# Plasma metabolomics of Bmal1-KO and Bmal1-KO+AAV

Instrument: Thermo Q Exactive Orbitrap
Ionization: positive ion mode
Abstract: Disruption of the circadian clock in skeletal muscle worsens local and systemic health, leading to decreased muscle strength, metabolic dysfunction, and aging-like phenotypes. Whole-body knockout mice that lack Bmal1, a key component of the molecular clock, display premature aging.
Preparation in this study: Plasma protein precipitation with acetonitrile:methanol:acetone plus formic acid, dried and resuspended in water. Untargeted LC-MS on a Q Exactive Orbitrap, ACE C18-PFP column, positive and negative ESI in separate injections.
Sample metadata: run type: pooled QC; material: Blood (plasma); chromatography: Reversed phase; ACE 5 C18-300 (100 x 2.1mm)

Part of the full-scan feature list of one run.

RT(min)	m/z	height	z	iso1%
0.73	126.972	4.5e4	-	-
0.73	81.521	4.0e4	-	-
0.73	262.946	3.5e4	-	-
0.74	236.938	3.8e5	-	-
0.74	234.951	3.6e5	-	-
0.74	135.945	3.5e5	-	-
0.74	125.002	3.4e5	-	-
0.74	213.922	2.7e5	-	-
0.74	116.966	2.1e5	-	-
0.74	176.980	1.6e5	-	-
0.74	118.984	1.4e5	-	-
0.74	152.997	1.4e5	-	-
0.74	107.950	1.3e5	-	-
0.74	82.537	1.3e5	-	-
0.74	254.948	1.3e5	-	-
0.74	70.013	1.3e5	-	-
0.74	146.961	1.2e5	-	-
0.74	186.980	1.2e5	-	-
0.74	194.943	1.2e5	-	-
0.74	172.977	1.2e5	-	-
0.74	217.959	1.0e5	-	-
0.74	207.985	1.0e5	-	-
0.74	231.933	9.5e4	-	-
0.74	105.003	9.4e4	-	-
0.74	252.962	7.5e4	-	-
0.74	163.965	7.4e4	-	-
0.74	203.937	7.3e4	-	-
0.74	86.993	7.2e4	-	-
0.74	150.040	6.8e4	-	-
0.74	179.990	6.7e4	-	-
0.74	185.927	6.4e4	-	-
0.74	107.476	5.9e4	-	-
0.74	199.996	4.2e4	-	-
0.74	257.967	3.8e4	-	-
0.74	100.033	3.6e4	-	-
0.74	180.076	3.5e5	-	-
0.74	134.987	2.4e5	-	-
0.74	127.080	2.3e5	-	-
0.74	74.024	1.8e5	-	-
0.74	163.940	1.3e5	-	-
0.74	121.012	1.2e5	-	-
0.74	182.092	1.1e5	-	-
0.74	223.988	1.0e5	-	-
0.74	153.955	8.7e4	-	-
0.74	294.905	8.6e4	-	-
0.74	212.964	6.9e4	-	-
0.74	85.102	6.8e4	-	-
0.74	138.038	5.8e4	-	-
0.74	126.998	5.7e4	-	-
0.74	245.967	5.3e4	-	-
0.74	118.942	5.3e4	-	-
0.74	178.990	5.2e4	-	-
0.74	94.065	5.0e4	-	-
0.74	95.060	4.8e4	-	-
0.74	125.023	4.7e4	-	-
0.74	82.053	4.3e4	-	-
0.74	215.200	3.9e4	-	-
0.74	222.112	3.5e4	-	-
0.74	281.915	3.4e4	-	-
0.74	171.089	2.1e5	-	-
0.74	154.012	1.2e5	-	-
0.74	105.547	1.1e5	-	-
0.74	210.087	9.9e4	-	-
0.74	108.011	7.3e4	-	-
0.74	96.068	7.2e4	-	-
0.74	213.221	5.0e4	-	-
0.74	127.021	3.8e4	-	-
0.75	140.053	3.7e5	-	-
0.75	172.956	3.1e5	-	-
0.75	224.127	7.0e4	-	-
0.75	115.095	5.9e4	-	-
0.75	175.954	5.8e4	-	-
0.75	151.148	4.3e4	-	-
0.75	255.103	4.2e4	-	-
0.75	190.002	3.9e4	-	-
0.75	330.989	3.7e5	1	9
0.75	249.095	3.3e5	-	-
0.75	233.121	3.0e5	-	-
0.75	131.930	2.9e5	-	-
0.75	342.006	1.7e5	-	-
0.75	222.052	1.3e5	-	-
0.75	334.961	9.3e4	-	-
0.75	96.063	8.8e4	-	-
0.75	213.047	7.6e4	-	-
0.75	162.034	7.5e4	-	-
0.75	318.987	7.0e4	-	-
0.75	322.034	6.6e4	-	-
0.75	178.008	5.7e4	-	-
0.75	118.045	4.9e4	-	-
0.75	214.056	3.5e4	-	-
0.75	192.074	3.5e5	-	-
0.75	350.029	1.6e5	-	-
0.75	112.037	6.4e4	-	-
0.75	176.927	6.1e4	-	-
0.75	443.097	6.1e4	-	-
0.75	168.940	6.0e4	-	-
0.75	163.060	3.7e4	-	-
0.76	177.054	1.3e5	-	-
0.76	141.054	6.4e4	-	-
0.76	81.045	6.2e4	-	-
0.76	324.050	4.0e4	-	-
0.76	306.039	1.4e5	-	-
0.76	148.932	1.0e5	-	-
0.76	100.076	8.7e4	-	-
0.76	167.143	7.1e4	-	-
0.76	368.981	5.5e4	-	-
0.76	125.090	4.9e4	-	-
0.76	436.341	4.8e4	-	-
0.76	292.023	4.2e4	-	-
0.77	244.986	3.9e5	1	8
0.77	166.943	1.9e5	-	-
0.77	189.959	9.2e4	-	-
0.77	386.076	6.1e4	-	-
0.77	117.990	4.4e4	-	-
0.77	163.018	2.9e5	-	-
0.77	284.979	2.5e5	-	-
0.77	207.007	2.3e5	-	-
0.77	256.984	2.1e5	-	-
0.77	142.047	2.0e5	-	-
0.77	173.002	1.6e5	1	16
0.77	269.005	1.5e5	-	-
0.77	198.981	1.4e5	-	-
0.77	336.049	1.1e5	-	-
0.77	478.982	1.0e5	-	-
0.77	252.968	7.8e4	-	-
0.77	266.969	7.0e4	-	-
0.77	188.997	5.0e4	-	-
0.77	238.974	4.7e4	-	-
0.77	223.132	4.6e4	-	-
0.77	224.973	4.2e4	-	-
0.77	133.086	4.2e4	-	-
0.77	189.127	4.0e4	-	-
0.77	225.148	4.0e4	-	-
0.77	306.961	3.6e4	-	-
0.77	290.987	3.3e4	-	-
0.77	74.061	2.3e5	-	-
0.77	185.189	7.3e4	-	-
0.77	287.016	7.1e4	-	-
0.77	348.049	6.7e4	-	-
0.77	95.049	5.2e4	-	-
0.77	281.921	4.7e4	-	-
0.77	446.119	3.9e4	-	-
0.77	195.137	3.9e4	-	-
0.77	159.101	3.7e4	-	-
0.77	197.116	3.4e4	-	-
0.77	213.148	3.3e4	-	-
0.78	154.047	2.4e5	-	-
0.78	137.060	1.8e5	-	-
0.78	102.092	1.6e5	-	-
0.78	138.073	1.4e5	-	-
0.78	115.039	1.2e5	-	-
0.78	133.926	8.5e4	-	-
0.78	93.070	7.3e4	-	-
0.78	122.060	5.8e4	-	-
0.78	193.158	4.9e4	-	-
0.78	184.073	4.8e4	-	-
0.78	144.110	3.6e4	-	-
0.78	154.094	3.6e4	-	-
0.78	229.215	3.6e4	-	-
0.78	251.163	3.5e4	-	-
0.78	169.122	2.4e5	-	-
0.78	135.101	1.5e5	-	-
0.78	123.080	1.3e5	-	-
0.78	129.055	1.2e5	-	-
0.78	163.075	9.5e4	-	-
0.78	181.122	6.4e4	-	-
0.78	80.948	5.8e4	-	-
0.78	183.137	5.5e4	-	-
0.78	346.949	5.1e4	-	-
0.78	89.071	4.2e4	-	-
0.78	110.105	3.9e4	-	-
0.79	163.111	3.4e5	1	14
0.79	149.940	2.5e5	-	-
0.79	114.055	7.6e4	-	-
0.79	223.168	6.4e4	-	-
0.79	327.007	5.8e4	-	-
0.79	223.096	5.0e4	-	-
0.79	128.115	4.8e4	-	-
0.79	181.158	4.6e4	-	-
0.79	173.117	4.5e4	-	-
0.79	205.194	4.5e4	-	-
0.79	135.044	4.2e4	-	-
0.79	109.028	4.0e4	-	-
0.79	200.172	3.7e4	-	-
0.79	211.096	3.7e4	-	-
0.79	149.132	3.4e4	-	-
0.79	220.055	1.4e5	-	-
0.79	176.072	8.7e4	-	-
0.79	279.009	8.1e4	-	-
0.79	209.153	5.4e4	-	-
0.79	201.184	4.5e4	-	-
0.79	297.019	4.5e4	-	-
0.79	176.952	3.6e4	-	-
0.79	226.097	3.5e4	-	-
0.79	520.138	3.5e4	-	-
0.79	151.058	3.3e4	-	-
0.79	127.039	1.2e5	-	-
0.79	229.060	1.1e5	-	-
0.79	291.950	1.0e5	-	-
0.79	184.063	9.0e4	-	-
